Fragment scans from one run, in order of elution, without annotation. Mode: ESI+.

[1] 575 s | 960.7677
960.769; I=999 | 649.518; I=700 | 943.734; I=178 | 647.507; I=84 | 615.496; I=81 | 88.113; I=78 | 625.520; I=73 | 599.503; I=40 | 623.498; I=36 | 639.495; I=30 | 873.707; I=30 | 701.542; I=23 | 601.521; I=21 | 339.290; I=18

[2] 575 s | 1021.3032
1021.299; I=999 | 59.063; I=44 | 985.839; I=29 | 986.825; I=15 | 985.801; I=15 | 102.127; I=8 | 513.517; I=7

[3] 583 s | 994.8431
648.506; I=999 | 649.509; I=999 | 647.502; I=325 | 977.752; I=300 | 603.533; I=166 | 697.504; I=135 | 696.503; I=112 | 959.808; I=57 | 337.275; I=47 | 311.240; I=35 | 677.551; I=35 | 601.520; I=32 | 338.276; I=31 | 293.225; I=29

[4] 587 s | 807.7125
807.720; I=999 | 184.073; I=495 | 59.064; I=82 | 577.516; I=68 | 606.542; I=53 | 185.078; I=52 | 576.505; I=47 | 578.519; I=38 | 507.431; I=29 | 605.537; I=29 | 508.430; I=28 | 125.002; I=21 | 534.447; I=20 | 562.467; I=19

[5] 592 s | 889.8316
604.537; I=999 | 576.505; I=727 | 630.553; I=589 | 88.114; I=589 | 578.521; I=522 | 602.520; I=453 | 575.503; I=365 | 603.534; I=346 | 872.741; I=305 | 577.518; I=232 | 629.549; I=226 | 601.516; I=182 | 590.482; I=121 | 89.117; I=70

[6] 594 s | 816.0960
184.074; I=999 | 797.683; I=104 | 124.998; I=57 | 577.529; I=40 | 798.560; I=31 | 577.496; I=26

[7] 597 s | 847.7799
575.494; I=999 | 550.485; I=982 | 576.497; I=972 | 830.722; I=861 | 574.486; I=795 | 549.478; I=736 | 548.471; I=687 | 602.515; I=557 | 551.493; I=486 | 573.480; I=448 | 547.464; I=403 | 760.580; I=379 | 601.508; I=361 | 552.497; I=338

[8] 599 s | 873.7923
576.501; I=999 | 856.736; I=800 | 575.495; I=671 | 574.488; I=525 | 601.510; I=508 | 602.515; I=477 | 577.510; I=438 | 600.501; I=409 | 578.513; I=337 | 573.481; I=275 | 599.496; I=255 | 598.490; I=114 | 838.721; I=107 | 572.475; I=100

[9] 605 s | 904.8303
904.823; I=999 | 102.129; I=380 | 74.099; I=39 | 576.508; I=24 | 789.609; I=18 | 577.523; I=17 | 887.804; I=15 | 648.500; I=14 | 589.488; I=12 | 901.926; I=11 | 887.719; I=11 | 578.518; I=10 | 575.501; I=10 | 869.779; I=9

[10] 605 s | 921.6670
576.506; I=999 | 575.502; I=624 | 648.504; I=310 | 904.746; I=291 | 624.504; I=202 | 647.501; I=128 | 600.505; I=124 | 623.504; I=97 | 650.520; I=78 | 622.491; I=75 | 311.236; I=72 | 599.501; I=70 | 578.521; I=68 | 313.273; I=46

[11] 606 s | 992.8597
601.516; I=999 | 603.530; I=954 | 88.113; I=537 | 975.796; I=195 | 693.547; I=81 | 631.555; I=45 | 681.584; I=41 | 679.564; I=32 | 957.768; I=31 | 265.250; I=30

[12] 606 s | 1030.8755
1030.872; I=999 | 102.129; I=237 | 935.560; I=121 | 929.706; I=43 | 935.517; I=29 | 995.662; I=26 | 953.559; I=26 | 60.083; I=18 | 965.591; I=16 | 872.759; I=15 | 851.718; I=15 | 1013.801; I=11 | 102.092; I=10 | 833.526; I=10

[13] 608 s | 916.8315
916.824; I=999 | 603.532; I=388 | 88.114; I=277 | 605.549; I=65 | 899.764; I=39 | 617.511; I=18 | 601.517; I=17 | 577.518; I=9

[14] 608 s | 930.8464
930.840; I=999 | 102.129; I=291 | 74.098; I=35 | 913.717; I=10 | 912.861; I=7 | 75.101; I=6

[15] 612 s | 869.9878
782.563; I=999 | 184.073; I=119 | 575.494; I=101 | 782.601; I=81 | 572.448; I=50 | 524.479; I=21

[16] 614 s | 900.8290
601.511; I=999 | 883.765; I=939 | 603.526; I=858 | 600.506; I=706 | 602.521; I=651 | 605.540; I=405 | 604.537; I=350 | 627.525; I=287 | 577.511; I=243 | 599.501; I=240 | 576.506; I=227 | 626.521; I=190 | 865.756; I=133 | 575.501; I=119

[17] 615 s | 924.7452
907.770; I=999 | 625.516; I=924 | 601.516; I=807 | 627.532; I=752 | 578.521; I=521 | 579.524; I=448 | 651.527; I=228 | 577.517; I=218 | 575.502; I=198 | 603.532; I=143 | 599.502; I=134 | 889.761; I=128 | 650.522; I=122 | 624.505; I=115

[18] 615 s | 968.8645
968.856; I=999 | 577.517; I=241 | 88.114; I=217 | 951.797; I=30 | 669.546; I=6 | 695.561; I=6

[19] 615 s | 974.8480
629.549; I=999 | 957.789; I=665 | 653.548; I=594 | 627.533; I=587 | 675.533; I=497 | 601.518; I=362 | 677.547; I=280 | 625.519; I=251 | 649.517; I=193 | 651.531; I=182 | 339.289; I=134 | 647.502; I=100 | 701.548; I=74 | 628.540; I=57

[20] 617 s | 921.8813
88.114; I=999 | 116.144; I=387 | 89.116; I=331 | 576.501; I=194 | 575.504; I=167 | 834.584; I=120 | 806.574; I=118 | 117.147; I=82 | 904.759; I=69 | 648.492; I=64 | 577.528; I=59 | 834.569; I=54 | 589.509; I=46 | 88.078; I=43

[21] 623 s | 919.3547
919.354; I=999 | 614.895; I=657 | 613.890; I=338 | 615.897; I=33 | 88.114; I=29 | 612.887; I=22

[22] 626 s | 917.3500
917.344; I=999 | 612.882; I=682 | 613.890; I=335 | 611.877; I=45 | 601.518; I=34 | 614.891; I=33 | 603.533; I=30 | 577.517; I=18 | 627.532; I=18 | 883.775; I=17

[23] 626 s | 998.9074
998.898; I=999 | 116.144; I=316 | 88.114; I=148 | 89.117; I=25

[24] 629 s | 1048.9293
1048.921; I=999 | 116.144; I=252 | 577.531; I=137 | 88.114; I=126 | 653.549; I=94 | 876.787; I=73 | 1031.712; I=49 | 1031.749; I=49 | 677.555; I=40 | 603.535; I=30 | 649.527; I=24 | 947.760; I=19 | 189.115; I=17 | 140.123; I=15

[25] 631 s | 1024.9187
116.144; I=999 | 1024.927; I=576 | 1007.727; I=283 | 88.113; I=90 | 166.132; I=81

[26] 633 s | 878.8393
579.524; I=999 | 578.521; I=969 | 605.540; I=793 | 604.537; I=694 | 577.518; I=433 | 603.534; I=214 | 861.782; I=92 | 576.506; I=37 | 265.253; I=25 | 581.541; I=23 | 266.257; I=22 | 580.536; I=22

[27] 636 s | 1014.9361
1014.932; I=999 | 130.160; I=324 | 102.129; I=203 | 103.132; I=39 | 129.104; I=25 | 908.779; I=15 | 932.779; I=10 | 60.085; I=8 | 104.072; I=6

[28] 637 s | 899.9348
602.522; I=999 | 600.505; I=828 | 882.760; I=703 | 578.519; I=587 | 601.518; I=520 | 599.501; I=481 | 577.516; I=338 | 626.515; I=256 | 604.535; I=200 | 576.508; I=136 | 812.610; I=126 | 603.532; I=112 | 575.495; I=91 | 864.752; I=89

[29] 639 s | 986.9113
986.904; I=999 | 102.129; I=260 | 88.114; I=47 | 603.525; I=7

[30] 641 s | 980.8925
681.578; I=999 | 963.833; I=765 | 603.532; I=671 | 631.564; I=146 | 653.547; I=145 | 683.596; I=100 | 343.299; I=94 | 945.824; I=81 | 601.518; I=66 | 629.550; I=64 | 634.582; I=58 | 339.289; I=56 | 635.587; I=56 | 399.325; I=43

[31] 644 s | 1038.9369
1038.943; I=999 | 102.128; I=364 | 102.137; I=79 | 152.118; I=20 | 116.148; I=17

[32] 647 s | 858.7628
442.377; I=999 | 165.092; I=984 | 441.374; I=940 | 592.445; I=514 | 444.393; I=311 | 443.391; I=281 | 591.441; I=260 | 166.095; I=221 | 179.107; I=199 | 430.377; I=126 | 429.374; I=119 | 175.076; I=87 | 594.461; I=69 | 416.361; I=61

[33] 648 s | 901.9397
602.523; I=999 | 601.518; I=497 | 604.539; I=475 | 603.535; I=246 | 884.777; I=209 | 578.521; I=59 | 628.538; I=54 | 577.519; I=32 | 866.769; I=31 | 627.532; I=23 | 600.506; I=23

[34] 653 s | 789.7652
789.770; I=999 | 184.074; I=919 | 185.077; I=136 | 267.271; I=112 | 519.477; I=70 | 186.079; I=30

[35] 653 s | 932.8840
633.573; I=999 | 632.569; I=795 | 605.541; I=541 | 604.538; I=522 | 631.561; I=317 | 603.532; I=283 | 915.831; I=158 | 630.553; I=144 | 635.588; I=127 | 634.584; I=111 | 607.555; I=87 | 606.554; I=83 | 602.523; I=83 | 659.590; I=80

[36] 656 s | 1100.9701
1100.976; I=999 | 827.714; I=323 | 801.689; I=262 | 577.517; I=184 | 575.504; I=137 | 603.534; I=69 | 1083.957; I=63 | 829.727; I=57 | 803.712; I=47 | 549.490; I=35 | 855.745; I=20 | 547.471; I=18 | 601.519; I=16 | 573.489; I=12

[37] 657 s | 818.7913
818.787; I=999 | 519.512; I=599 | 545.526; I=393 | 547.545; I=100 | 521.533; I=64 | 760.590; I=64 | 184.073; I=60 | 801.757; I=52 | 801.793; I=38 | 800.579; I=36 | 559.539; I=24 | 562.533; I=21 | 800.699; I=20 | 533.525; I=18

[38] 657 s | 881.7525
580.539; I=999 | 608.570; I=849 | 579.535; I=494 | 607.566; I=401 | 552.506; I=146 | 551.501; I=86

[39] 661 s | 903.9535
604.537; I=999 | 603.533; I=591 | 886.791; I=87 | 602.523; I=77 | 606.551; I=75 | 605.548; I=38 | 601.516; I=38 | 630.552; I=33

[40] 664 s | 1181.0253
1181.038; I=999 | 881.757; I=467 | 601.517; I=274 | 883.772; I=171 | 603.533; I=167 | 1164.010; I=89 | 599.500; I=21 | 907.767; I=14 | 627.529; I=13 | 629.549; I=10 | 545.491; I=10

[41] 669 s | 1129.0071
1129.008; I=999 | 855.741; I=363 | 577.519; I=193 | 829.726; I=193 | 575.503; I=133 | 603.537; I=100 | 1111.981; I=76 | 831.741; I=56 | 857.761; I=46 | 573.486; I=34 | 601.519; I=34 | 605.549; I=19 | 827.713; I=18 | 599.505; I=14

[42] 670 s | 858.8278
858.826; I=999 | 561.565; I=430 | 559.542; I=401 | 841.785; I=110 | 563.576; I=77 | 585.556; I=69 | 535.545; I=68 | 184.074; I=32 | 757.562; I=32 | 602.518; I=28 | 587.569; I=28 | 630.549; I=24 | 601.526; I=22 | 589.607; I=22

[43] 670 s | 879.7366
606.551; I=999 | 578.521; I=902 | 580.534; I=855 | 579.527; I=713 | 605.542; I=612 | 577.519; I=387 | 604.539; I=114 | 862.790; I=42 | 603.535; I=30 | 597.477; I=20 | 265.248; I=20

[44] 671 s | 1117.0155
1117.001; I=999 | 577.516; I=202 | 843.745; I=193 | 817.726; I=77 | 605.550; I=41 | 1082.000; I=39 | 561.474; I=32 | 817.703; I=28 | 817.754; I=28 | 1015.820; I=28 | 563.506; I=26 | 831.759; I=25 | 587.519; I=24 | 603.522; I=23

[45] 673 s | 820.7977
820.805; I=999 | 547.539; I=689 | 521.529; I=606 | 549.486; I=394 | 575.499; I=325 | 547.471; I=322 | 521.457; I=290 | 549.563; I=209 | 561.560; I=143 | 803.784; I=136 | 519.512; I=114 | 184.076; I=87 | 575.560; I=87 | 577.530; I=86

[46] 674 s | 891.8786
592.547; I=999 | 594.589; I=494 | 618.586; I=438 | 604.537; I=386 | 591.537; I=318 | 591.567; I=238 | 593.585; I=193 | 603.536; I=166 | 874.830; I=126 | 617.582; I=125 | 578.518; I=100 | 576.499; I=80 | 590.549; I=76 | 620.601; I=58

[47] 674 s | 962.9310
663.617; I=999 | 662.614; I=879 | 604.536; I=466 | 605.540; I=437 | 661.608; I=341 | 689.633; I=200 | 633.573; I=165 | 603.533; I=156 | 635.587; I=140 | 634.582; I=133 | 688.630; I=124 | 578.520; I=119 | 632.569; I=112 | 577.513; I=101

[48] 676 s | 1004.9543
1004.949; I=999 | 88.114; I=123 | 605.547; I=37 | 577.514; I=23 | 603.527; I=18 | 987.826; I=12 | 704.659; I=11 | 659.590; I=10 | 705.592; I=10 | 605.576; I=8 | 59.063; I=7 | 627.530; I=7 | 88.076; I=6 | 944.770; I=6

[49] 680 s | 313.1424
149.023; I=999 | 91.055; I=650 | 205.085; I=158 | 269.029; I=75 | 239.064; I=63 | 296.178; I=57 | 271.126; I=39 | 105.026; I=31 | 121.032; I=28 | 295.234; I=26 | 252.957; I=24 | 192.986; I=21 | 65.037; I=21

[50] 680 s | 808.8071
535.543; I=999 | 808.811; I=503 | 184.073; I=380 | 749.509; I=130 | 625.516; I=112 | 563.573; I=39 | 507.519; I=36 | 185.076; I=33 | 791.775; I=25 | 603.542; I=24 | 257.248; I=23

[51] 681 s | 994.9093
994.895; I=999 | 977.887; I=166 | 647.632; I=116 | 673.650; I=105 | 695.633; I=89 | 645.616; I=58 | 721.646; I=30 | 909.780; I=26 | 619.604; I=26 | 649.641; I=25 | 697.645; I=25 | 648.637; I=24 | 625.521; I=19 | 653.549; I=15

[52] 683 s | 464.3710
464.370; I=999 | 74.098; I=498 | 447.118; I=118 | 88.113; I=80 | 343.023; I=58 | 404.188; I=56 | 431.092; I=43

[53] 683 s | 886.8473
886.845; I=999 | 589.589; I=271 | 587.574; I=251 | 613.572; I=114 | 630.604; I=67 | 869.827; I=54 | 561.558; I=25 | 589.526; I=23 | 601.517; I=22 | 587.494; I=19 | 529.500; I=18 | 869.742; I=14 | 543.512; I=12 | 161.133; I=10

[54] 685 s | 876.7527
577.516; I=999 | 603.532; I=717 | 859.771; I=42 | 576.503; I=39 | 579.526; I=37 | 575.502; I=36 | 602.519; I=26 | 605.543; I=24 | 578.522; I=23 | 265.253; I=21

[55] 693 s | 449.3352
449.337; I=999 | 59.063; I=447 | 414.286; I=85 | 366.207; I=58 | 432.379; I=31 | 431.192; I=21 | 145.099; I=18 | 88.117; I=14 | 116.142; I=11 | 414.331; I=10 | 366.160; I=10 | 348.180; I=9

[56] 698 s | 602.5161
602.521; I=999 | 88.114; I=372 | 416.253; I=26 | 417.260; I=25 | 525.232; I=15 | 133.088; I=13 | 585.447; I=11 | 537.256; I=11 | 555.256; I=10 | 89.059; I=9

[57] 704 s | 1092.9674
1092.969; I=999 | 1075.942; I=420 | 793.684; I=118 | 177.164; I=117 | 819.699; I=110 | 537.445; I=74 | 925.801; I=36 | 444.376; I=22 | 603.514; I=17 | 347.274; I=16 | 629.529; I=15 | 797.738; I=14 | 771.721; I=13 | 669.559; I=13

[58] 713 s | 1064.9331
1064.938; I=999 | 1047.911; I=157 | 791.670; I=130 | 793.683; I=90 | 177.164; I=65 | 537.446; I=44 | 321.258; I=22 | 601.499; I=19 | 347.273; I=15 | 603.515; I=12 | 667.542; I=11 | 535.428; I=11 | 269.226; I=11 | 669.564; I=10

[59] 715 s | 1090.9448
1090.951; I=999 | 1073.927; I=129 | 817.685; I=115 | 793.685; I=105 | 177.164; I=69 | 537.446; I=51 | 321.258; I=23 | 627.515; I=18 | 603.514; I=16 | 347.274; I=15 | 791.670; I=13 | 269.228; I=11 | 681.559; I=11 | 365.320; I=10

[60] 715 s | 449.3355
449.338; I=999 | 59.063; I=448 | 389.094; I=75 | 414.300; I=41 | 407.199; I=34 | 88.114; I=33 | 414.342; I=30 | 261.136; I=16

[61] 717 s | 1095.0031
1094.992; I=999 | 1077.957; I=295 | 797.735; I=111 | 599.502; I=77 | 177.163; I=61 | 799.749; I=53 | 821.714; I=45 | 793.685; I=45 | 795.720; I=34 | 537.445; I=26 | 927.814; I=24 | 771.720; I=8 | 631.541; I=6 | 1059.964; I=6

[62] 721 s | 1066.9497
1066.947; I=999 | 793.683; I=225 | 1049.922; I=198 | 177.164; I=73 | 537.442; I=67 | 603.513; I=32 | 269.227; I=21 | 321.257; I=18 | 347.274; I=17 | 657.558; I=15 | 669.559; I=13 | 405.349; I=12 | 795.689; I=11 | 525.466; I=11

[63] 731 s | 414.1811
88.114; I=999 | 102.128; I=145 | 414.180; I=125 | 378.915; I=73 | 302.145; I=44 | 301.139; I=39 | 302.157; I=33 | 353.929; I=30 | 341.194; I=29 | 285.144; I=27 | 353.912; I=24 | 171.006; I=21

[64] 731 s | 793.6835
793.682; I=999 | 652.536; I=319 | 537.445; I=105 | 177.164; I=85 | 321.259; I=54 | 603.514; I=31 | 657.563; I=28 | 669.560; I=23 | 651.536; I=23 | 365.319; I=20 | 211.147; I=16 | 185.128; I=15 | 359.275; I=14 | 643.544; I=14

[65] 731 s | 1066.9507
1066.949; I=999 | 793.684; I=508 | 1049.923; I=285 | 177.164; I=157 | 537.444; I=114 | 603.513; I=61 | 321.258; I=57 | 657.559; I=39 | 669.557; I=36 | 347.272; I=34 | 365.321; I=23 | 269.227; I=21 | 401.320; I=16 | 643.546; I=14

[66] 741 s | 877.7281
578.522; I=999 | 604.538; I=630 | 577.518; I=529 | 603.533; I=296 | 860.775; I=41 | 576.507; I=26

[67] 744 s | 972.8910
972.891; I=999 | 88.114; I=117 | 627.532; I=25 | 623.290; I=13 | 673.682; I=10 | 649.526; I=9 | 904.753; I=8 | 955.928; I=8 | 955.737; I=7 | 877.584; I=7 | 577.515; I=7 | 672.508; I=6 | 847.575; I=6 | 116.142; I=6

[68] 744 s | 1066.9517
1066.951; I=999 | 1049.928; I=273 | 793.686; I=258 | 603.514; I=96 | 537.446; I=88 | 177.164; I=85 | 899.782; I=35 | 347.274; I=30 | 269.227; I=26 | 657.559; I=24 | 405.353; I=17 | 401.322; I=14 | 643.546; I=14 | 669.560; I=14

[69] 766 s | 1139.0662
1139.065; I=999 | 839.783; I=199 | 841.800; I=163 | 601.518; I=156 | 1122.039; I=51 | 629.550; I=18 | 813.768; I=14 | 811.753; I=7 | 1104.028; I=6 | 603.535; I=5

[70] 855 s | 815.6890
815.697; I=999 | 184.073; I=225 | 674.520; I=22 | 797.689; I=12 | 185.077; I=10 | 772.498; I=8 | 630.551; I=8

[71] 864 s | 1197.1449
1197.145; I=999 | 897.862; I=348 | 603.532; I=168 | 1180.116; I=22 | 899.876; I=8 | 923.883; I=7 | 575.502; I=7

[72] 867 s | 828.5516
828.544; I=999 | 769.475; I=142 | 645.482; I=115 | 623.503; I=9

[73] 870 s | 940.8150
940.818; I=999 | 882.761; I=140 | 855.739; I=82 | 880.742; I=43 | 782.562; I=38 | 59.063; I=33 | 858.577; I=29 | 780.556; I=20 | 896.724; I=20 | 881.763; I=17 | 880.654; I=15 | 858.752; I=15 | 835.520; I=14 | 577.530; I=14

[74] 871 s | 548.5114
475.414; I=999 | 419.353; I=974 | 548.504; I=922 | 149.059; I=473 | 167.070; I=242 | 531.478; I=235 | 107.050; I=205 | 219.172; I=77 | 163.110; I=72 | 205.124; I=46 | 88.112; I=37 | 489.253; I=36 | 471.216; I=24 | 531.397; I=23

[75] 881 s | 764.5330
623.501; I=999 | 617.179; I=433 | 616.174; I=85 | 579.537; I=32 | 704.282; I=25 | 102.129; I=21

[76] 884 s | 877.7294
578.521; I=999 | 604.538; I=629 | 577.517; I=533 | 603.533; I=282 | 860.775; I=35 | 576.507; I=25

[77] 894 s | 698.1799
638.155; I=999 | 698.178; I=452 | 594.167; I=172 | 521.138; I=115 | 656.169; I=64

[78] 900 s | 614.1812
614.180; I=999 | 555.170; I=114 | 429.235; I=18 | 563.352; I=16 | 496.160; I=13 | 489.054; I=12

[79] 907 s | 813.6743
813.678; I=999 | 184.073; I=270 | 628.538; I=42 | 185.076; I=12 | 795.674; I=10

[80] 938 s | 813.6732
813.682; I=999 | 184.073; I=297 | 628.535; I=60 | 185.077; I=17 | 770.486; I=10 | 627.541; I=10 | 796.630; I=8 | 672.498; I=6

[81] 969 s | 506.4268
116.144; I=999 | 88.114; I=360 | 471.225; I=46 | 419.246; I=43 | 102.128; I=40 | 74.099; I=34 | 165.090; I=34 | 419.177; I=32 | 489.214; I=29 | 374.309; I=28 | 446.111; I=28 | 489.166; I=23 | 424.315; I=22 | 405.232; I=21

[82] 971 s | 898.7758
898.781; I=999 | 601.518; I=173 | 599.503; I=138 | 881.758; I=84 | 577.520; I=66 | 603.536; I=31 | 625.520; I=28 | 575.501; I=19 | 811.599; I=14 | 627.536; I=11 | 339.285; I=8 | 863.750; I=7 | 782.572; I=6 | 287.235; I=6

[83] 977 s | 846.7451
846.752; I=999 | 575.502; I=340 | 547.473; I=188 | 549.489; I=186 | 573.490; I=142 | 759.571; I=121 | 601.520; I=108 | 788.616; I=45 | 829.729; I=39 | 603.527; I=23 | 184.073; I=23 | 758.570; I=20 | 829.669; I=13 | 661.617; I=11

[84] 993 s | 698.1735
638.156; I=999 | 698.178; I=502 | 594.165; I=192 | 521.139; I=125 | 656.170; I=67 | 498.150; I=21

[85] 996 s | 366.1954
279.093; I=999 | 88.114; I=377 | 366.196; I=271 | 201.046; I=99 | 296.906; I=67 | 263.017; I=46 | 261.998; I=41 | 331.955; I=35 | 314.928; I=34 | 306.003; I=31 | 286.896; I=23 | 104.992; I=22 | 331.256; I=21 | 308.166; I=20

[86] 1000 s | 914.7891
914.792; I=999 | 832.584; I=75 | 829.556; I=55 | 59.064; I=24 | 856.579; I=24 | 615.529; I=23 | 88.113; I=21 | 617.550; I=17 | 783.575; I=15 | 770.469; I=13 | 601.522; I=13 | 649.519; I=10 | 646.506; I=8 | 854.533; I=6

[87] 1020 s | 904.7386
904.745; I=999 | 605.545; I=534 | 604.536; I=247 | 603.533; I=217 | 631.565; I=71 | 577.516; I=68 | 887.792; I=29 | 602.516; I=17 | 607.560; I=16 | 606.543; I=11

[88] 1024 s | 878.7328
878.726; I=999 | 579.526; I=416 | 578.521; I=334 | 605.543; I=331 | 604.535; I=189 | 577.518; I=187 | 603.533; I=49 | 861.776; I=21 | 576.506; I=9 | 598.490; I=9

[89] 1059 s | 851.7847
851.784; I=999 | 578.522; I=564 | 577.517; I=286 | 552.506; I=203 | 551.501; I=112 | 816.665; I=72 | 800.635; I=52 | 623.501; I=42 | 764.519; I=30 | 764.617; I=20 | 580.532; I=19 | 550.483; I=14 | 579.523; I=14 | 549.482; I=11

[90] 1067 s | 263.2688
132.138; I=999 | 263.270; I=267 | 143.055; I=259 | 203.113; I=182 | 101.009; I=157 | 86.098; I=150 | 82.999; I=113 | 203.077; I=92 | 143.020; I=87 | 104.993; I=66 | 146.153; I=27

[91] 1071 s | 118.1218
86.098; I=999 | 118.123; I=895 | 58.069; I=206 | 72.083; I=151 | 101.121; I=113 | 100.113; I=65 | 74.062; I=46 | 59.075; I=40

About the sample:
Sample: method: positive mode; run type: pooled QC
Title: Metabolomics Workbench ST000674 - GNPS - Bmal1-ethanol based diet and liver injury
